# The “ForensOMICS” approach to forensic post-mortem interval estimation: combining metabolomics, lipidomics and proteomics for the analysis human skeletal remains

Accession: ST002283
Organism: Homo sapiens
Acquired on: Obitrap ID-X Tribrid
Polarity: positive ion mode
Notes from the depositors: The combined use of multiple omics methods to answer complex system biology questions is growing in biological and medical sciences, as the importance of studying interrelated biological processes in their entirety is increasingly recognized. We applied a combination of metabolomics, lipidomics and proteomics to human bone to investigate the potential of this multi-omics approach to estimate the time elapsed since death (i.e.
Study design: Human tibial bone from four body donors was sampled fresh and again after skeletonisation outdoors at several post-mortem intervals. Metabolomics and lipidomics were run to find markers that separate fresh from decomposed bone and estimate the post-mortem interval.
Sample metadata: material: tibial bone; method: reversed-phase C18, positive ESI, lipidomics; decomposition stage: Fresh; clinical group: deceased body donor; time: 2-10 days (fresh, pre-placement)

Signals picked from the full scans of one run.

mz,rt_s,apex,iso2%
700.569,409,1.3e6,-
817.644,409,1.2e6,-
924.140,409,1.2e6,-
945.651,409,9.6e5,-
559.439,409,9.5e5,-
878.708,409,9.2e5,-
1038.777,409,8.1e5,-
628.500,409,7.7e5,-
1126.830,409,7.4e5,-
656.531,409,7.3e5,-
627.102,409,6.8e5,-
775.986,409,6.7e5,-
992.810,409,2.4e6,-
853.695,409,2.2e6,-
971.752,409,2.2e6,-
969.736,409,2.2e6,-
586.438,409,2.0e6,-
943.721,409,2.0e6,-
1008.739,409,1.7e6,-
945.740,409,1.3e6,-
800.561,409,1.3e6,-
640.587,409,1.1e6,-
884.714,409,1.0e6,-
1170.855,409,7.7e5,-
985.731,409,7.2e5,-
665.797,409,6.8e5,-
631.496,410,2.2e6,-
932.718,410,2.0e6,-
756.534,410,1.8e6,-
887.609,410,1.2e6,-
804.603,410,1.0e6,-
483.879,410,9.2e5,-
830.619,410,8.8e5,-
995.829,410,8.7e5,-
643.908,410,7.6e5,-
915.691,410,7.0e5,-
928.739,410,6.8e5,-
848.660,410,6.5e5,-
726.586,412,8.0e5,-
717.522,412,6.7e5,-
563.738,413,1.3e6,-
558.486,413,1.1e6,-
959.717,413,6.7e5,-
518.493,414,2.9e6,-
720.554,414,2.1e6,-
698.556,414,1.7e6,-
593.088,414,1.2e6,-
536.166,416,2.0e6,28
533.718,416,1.8e6,-
740.617,416,1.0e6,-
612.427,416,9.5e5,-
536.404,416,8.3e5,-
508.326,416,6.6e5,-
510.034,416,6.5e5,-
788.609,416,2.3e6,-
739.573,416,9.5e5,-
812.690,416,7.5e5,-
866.599,416,6.7e5,-
787.605,417,1.9e6,-
616.960,417,9.5e5,-
746.566,417,3.3e6,-
552.352,417,8.4e5,-
766.575,418,1.2e6,-
612.761,418,7.9e5,-
783.654,419,2.3e6,-
768.597,419,9.8e5,-
811.684,419,2.6e6,-
747.570,419,1.1e6,-
814.626,421,9.5e5,-
583.411,423,1.0e6,-
616.458,424,2.9e6,-
527.905,424,2.9e6,-
557.915,424,2.7e6,-
734.522,424,2.0e6,-
491.375,424,1.8e6,-
858.603,424,1.8e6,-
602.443,424,1.7e6,-
813.621,424,1.6e6,-
505.892,424,1.6e6,-
550.419,424,1.6e6,-
524.376,424,1.4e6,-
540.447,424,1.1e6,-
422.385,424,9.8e5,-
773.622,424,9.4e5,-
594.947,424,9.2e5,-
757.036,424,8.6e5,-
837.090,424,8.5e5,-
680.807,424,8.2e5,-
754.618,424,8.1e5,-
668.984,424,7.8e5,-
466.411,424,7.7e5,-
596.488,424,7.5e5,-
692.559,424,7.1e5,-
909.623,424,6.9e5,-
378.359,424,6.9e5,-
834.682,424,3.1e6,-
548.394,424,2.3e6,-
577.744,424,2.0e6,-
621.770,424,1.5e6,-
708.512,424,1.2e6,-
